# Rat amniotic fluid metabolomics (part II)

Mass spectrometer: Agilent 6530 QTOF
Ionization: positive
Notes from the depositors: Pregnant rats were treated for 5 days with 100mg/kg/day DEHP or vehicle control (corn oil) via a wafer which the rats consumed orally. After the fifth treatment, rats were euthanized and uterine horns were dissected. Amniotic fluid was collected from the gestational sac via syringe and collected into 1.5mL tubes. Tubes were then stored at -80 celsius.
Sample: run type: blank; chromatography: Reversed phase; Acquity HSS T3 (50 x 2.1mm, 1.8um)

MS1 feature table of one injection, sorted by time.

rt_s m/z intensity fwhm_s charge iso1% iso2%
1224 421.221 3.3e3 5 1 28 -
1226 383.220 1.1e4 5 1 23 10
1227 373.273 1.8e4 5 1 28 -
1227 431.277 1.5e4 5 - - -
1227 224.125 1.2e4 5 2 36 -
1227 355.262 9.0e3 5 - - -
1227 356.263 8.9e3 5 1 29 11
1227 447.247 3.4e3 5 1 29 -
1227 582.314 3.4e3 3 - - -
1228 273.148 4.3e3 3 1 19 -
1228 299.643 3.8e3 5 - - -
1228 560.336 3.7e3 7 1 40 -
1230 252.125 3.4e3 7 - - -
1230 505.278 8.9e3 5 1 33 -
1230 163.076 6.7e3 9 1 13 -
1230 271.242 5.3e3 5 1 26 -
1230 252.122 3.4e3 6 2 31 -
1231 521.243 4.0e3 5 - - -
1232 237.150 3.4e3 4 1 23 41
1232 582.251 4.1e3 5 - - -
1232 129.027 3.6e3 155 - - -
1233 142.972 3.8e3 4 - - -
1233 375.287 3.5e3 5 1 32 -
1234 357.279 2.1e4 5 1 30 -
1234 398.327 1.6e4 9 1 28 5
1234 282.279 9.4e3 5 1 20 -
1234 322.271 7.0e3 4 - - -
1234 477.253 6.5e3 4 1 31 -
1235 355.228 1.2e4 4 - - -
1235 126.985 1.9e4 699 - - -
1236 289.155 1.1e4 4 1 15 -
1241 279.161 2.5e4 4 1 16 -
1241 149.023 8.6e3 4 - - -
1241 579.294 6.1e3 3 1 42 -
1241 57.071 5.9e3 5 - - -
1241 363.113 4.8e3 4 1 21 -
1241 200.084 4.1e3 5 - - -
1241 583.254 3.8e3 5 - - -
1243 582.302 3.5e3 4 - - -
1244 289.155 1.1e4 4 1 17 -
